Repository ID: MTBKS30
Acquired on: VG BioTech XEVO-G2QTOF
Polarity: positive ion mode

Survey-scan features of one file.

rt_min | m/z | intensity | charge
5.46 | 1067.492 | 9.1e2 | -
5.46 | 365.146 | 6.6e2 | -
5.46 | 1493.079 | 6.3e2 | -
5.46 | 1162.485 | 6.0e2 | -
5.46 | 1005.521 | 1.2e3 | 1
5.46 | 287.237 | 1.1e3 | -
5.46 | 1192.449 | 1.1e3 | 1
5.46 | 1069.476 | 6.9e2 | -
5.46 | 311.200 | 5.4e2 | -
5.46 | 1067.468 | 1.5e3 | -
5.46 | 1201.944 | 1.1e3 | -
5.46 | 287.234 | 1.1e3 | -
5.46 | 1152.975 | 1.0e3 | -
5.46 | 1169.462 | 7.0e2 | -
5.46 | 553.306 | 6.4e2 | -
5.46 | 1193.968 | 6.1e2 | -
5.46 | 935.419 | 5.7e2 | -
5.47 | 1193.442 | 6.9e2 | -
5.47 | 1161.976 | 6.6e2 | -
5.47 | 1454.103 | 5.4e2 | -
5.47 | 1053.493 | 5.2e2 | -
5.47 | 1124.514 | 1.2e3 | -
5.47 | 1463.090 | 5.4e2 | -
5.47 | 300.165 | 5.1e2 | -
5.47 | 1068.473 | 9.9e2 | -
5.47 | 1453.082 | 7.9e2 | 2
5.47 | 1119.570 | 6.0e2 | -
5.47 | 1206.466 | 5.9e2 | -
5.47 | 469.243 | 5.3e2 | -
5.47 | 1287.655 | 1.2e3 | -
5.47 | 151.075 | 1.1e3 | -
5.47 | 439.290 | 9.1e2 | -
5.47 | 1369.587 | 8.0e2 | -
5.47 | 1153.448 | 6.3e2 | -
5.47 | 689.362 | 5.6e2 | -
5.47 | 1153.980 | 5.5e2 | -
5.47 | 1183.948 | 5.3e2 | -
5.47 | 281.153 | 9.1e2 | -
5.47 | 413.211 | 7.0e2 | -
5.47 | 175.147 | 7.0e2 | -
5.47 | 398.135 | 6.3e2 | 1
5.47 | 549.215 | 5.2e2 | -
5.47 | 1071.516 | 5.1e2 | -
5.47 | 1041.541 | 1.0e3 | 1
5.47 | 1192.950 | 9.3e2 | -
5.47 | 1192.464 | 8.2e2 | -
5.47 | 1042.531 | 5.6e2 | -
5.47 | 1183.933 | 5.6e2 | -
5.48 | 1153.470 | 9.4e2 | -
5.48 | 1462.592 | 7.6e2 | -
5.48 | 1197.487 | 6.7e2 | -
5.48 | 594.301 | 5.4e2 | -
5.48 | 653.246 | 9.7e2 | -
5.48 | 314.139 | 8.0e2 | -
5.48 | 501.327 | 6.4e2 | -
5.48 | 424.294 | 1.3e3 | -
5.48 | 1129.414 | 6.3e2 | -
5.48 | 1453.600 | 5.9e2 | -
5.48 | 1192.440 | 7.0e2 | -
5.48 | 151.073 | 8.6e2 | -
5.48 | 1023.540 | 7.7e2 | -
5.48 | 1186.447 | 7.1e2 | -
5.49 | 450.237 | 1.4e3 | -
5.49 | 107.085 | 1.1e3 | -
5.49 | 1350.597 | 8.6e2 | -
5.49 | 1161.476 | 6.1e2 | -
5.49 | 505.270 | 1.5e3 | -
5.49 | 1193.579 | 7.7e2 | -
5.49 | 1269.659 | 7.1e2 | -
5.49 | 586.229 | 1.1e3 | -
5.49 | 269.227 | 6.5e2 | -
5.49 | 501.318 | 6.3e2 | -
5.49 | 303.232 | 6.2e2 | -
5.49 | 159.115 | 5.8e2 | -
5.49 | 444.325 | 5.2e2 | -
5.49 | 406.205 | 1.6e3 | -
5.49 | 425.305 | 1.6e3 | -
5.49 | 1349.612 | 1.1e3 | -
5.49 | 233.191 | 9.0e2 | -
5.49 | 1462.092 | 7.8e2 | -
5.49 | 1196.985 | 6.3e2 | 1
5.49 | 398.138 | 5.3e2 | -
5.50 | 285.222 | 1.7e3 | 1
5.50 | 450.234 | 1.6e3 | -
5.50 | 147.117 | 7.3e2 | -
5.50 | 576.286 | 6.7e2 | -
5.50 | 269.223 | 6.6e2 | -
5.50 | 1194.553 | 7.4e2 | 1
5.50 | 1031.507 | 6.9e2 | 1
5.50 | 171.093 | 6.8e2 | -
5.50 | 1105.502 | 1.7e3 | 1
5.50 | 1368.598 | 1.5e3 | -
5.50 | 407.295 | 1.1e3 | 1
5.50 | 1124.520 | 7.7e2 | -
5.50 | 205.071 | 6.3e2 | -
5.50 | 533.214 | 6.1e2 | -
5.50 | 1087.511 | 6.1e2 | -
5.50 | 423.286 | 1.7e3 | -
5.50 | 159.117 | 9.8e2 | -
5.50 | 529.199 | 7.5e2 | -
5.50 | 173.133 | 6.4e2 | -
5.50 | 687.340 | 6.4e2 | -
5.50 | 1493.560 | 5.8e2 | -
5.50 | 177.056 | 5.1e2 | -
5.51 | 1166.458 | 1.3e3 | -
5.51 | 126.099 | 1.1e3 | -
5.51 | 1193.460 | 8.1e2 | -
5.51 | 398.132 | 6.8e2 | -
5.51 | 1462.114 | 5.6e2 | -
5.51 | 413.214 | 5.2e2 | -
5.51 | 1286.611 | 5.1e2 | -
5.51 | 255.210 | 1.2e3 | -
5.51 | 1267.636 | 1.1e3 | -
5.51 | 1041.539 | 7.6e2 | -
5.51 | 567.213 | 7.2e2 | -
5.51 | 1086.518 | 6.9e2 | -
5.51 | 529.180 | 6.0e2 | -
5.51 | 576.276 | 5.3e2 | -
5.51 | 1347.584 | 1.5e3 | -
5.51 | 267.211 | 1.3e3 | -
5.51 | 1285.647 | 1.0e3 | 1
5.51 | 1193.550 | 9.5e2 | -
5.51 | 1041.556 | 6.3e2 | -
5.51 | 1205.487 | 6.0e2 | -
5.51 | 185.081 | 5.5e2 | -
5.51 | 199.149 | 5.2e2 | -
5.51 | 1268.616 | 6.8e2 | -
5.51 | 487.264 | 1.1e3 | -
5.51 | 407.291 | 7.9e2 | -
5.51 | 1268.639 | 7.2e2 | 1
5.51 | 457.297 | 5.8e2 | -
5.51 | 646.287 | 5.1e2 | -
5.52 | 566.214 | 1.7e3 | -
5.52 | 421.273 | 1.7e3 | -
5.52 | 1348.586 | 1.0e3 | -
5.52 | 469.242 | 6.5e2 | -
5.52 | 273.222 | 5.4e2 | -
5.52 | 1285.622 | 1.1e3 | -
5.52 | 575.283 | 9.4e2 | -
5.52 | 548.197 | 8.0e2 | -
5.52 | 767.398 | 5.9e2 | 1
5.52 | 1347.566 | 1.4e3 | -
5.52 | 1269.624 | 5.3e2 | -
5.52 | 1067.497 | 5.1e2 | -
5.52 | 1005.533 | 5.5e2 | -
5.52 | 1267.616 | 1.2e3 | -
5.53 | 586.219 | 8.8e2 | 1
5.53 | 1152.469 | 5.8e2 | -
5.53 | 1366.621 | 1.2e3 | 1
5.53 | 1124.505 | 7.9e2 | -
5.53 | 526.278 | 5.3e2 | -
5.53 | 171.091 | 8.1e2 | -
5.53 | 707.365 | 9.1e2 | -
5.53 | 707.348 | 7.5e2 | -
5.54 | 1192.453 | 8.0e2 | 2
5.54 | 269.229 | 7.9e2 | -
5.54 | 1202.967 | 5.5e2 | -
5.54 | 618.269 | 5.5e2 | -
5.54 | 524.264 | 8.3e2 | -
5.54 | 1365.631 | 5.6e2 | -
5.54 | 1087.481 | 9.9e2 | -
5.54 | 1347.590 | 9.0e2 | -
5.54 | 548.212 | 8.0e2 | -
5.54 | 1185.436 | 7.4e2 | 1
5.54 | 766.369 | 5.7e2 | -
5.54 | 1349.579 | 5.4e2 | -
5.55 | 639.187 | 5.7e2 | 1
5.55 | 201.163 | 5.4e2 | -
5.55 | 575.297 | 6.3e2 | -
5.55 | 1368.620 | 6.2e2 | 1
5.55 | 319.227 | 5.7e2 | -
5.55 | 556.274 | 9.8e2 | -
5.56 | 450.231 | 9.3e2 | -
5.56 | 233.188 | 6.8e2 | -
5.56 | 443.312 | 6.0e2 | -
5.56 | 682.249 | 1.3e3 | 1
5.56 | 1367.594 | 1.1e3 | -
5.56 | 255.208 | 8.8e2 | -
5.57 | 765.358 | 6.8e2 | -
5.57 | 425.309 | 8.4e2 | 1
5.57 | 285.222 | 8.2e2 | -
5.57 | 556.268 | 5.8e2 | -
5.57 | 1087.471 | 5.2e2 | -
5.57 | 683.249 | 5.1e2 | 1
5.57 | 618.259 | 7.4e2 | -
5.57 | 285.215 | 6.0e2 | -
5.57 | 526.271 | 8.8e2 | -
5.57 | 1166.424 | 7.9e2 | -
5.57 | 287.237 | 1.3e3 | -
5.58 | 469.257 | 7.4e2 | -
5.58 | 457.296 | 5.7e2 | -
5.58 | 1166.463 | 5.2e2 | -
5.58 | 524.262 | 1.3e3 | -
5.58 | 1104.481 | 9.5e2 | -
5.58 | 421.273 | 9.4e2 | -
5.58 | 1165.408 | 7.6e2 | -
5.58 | 259.206 | 9.6e2 | -
5.58 | 425.300 | 8.5e2 | -
5.58 | 707.359 | 7.4e2 | 1
5.59 | 1203.435 | 1.7e3 | -
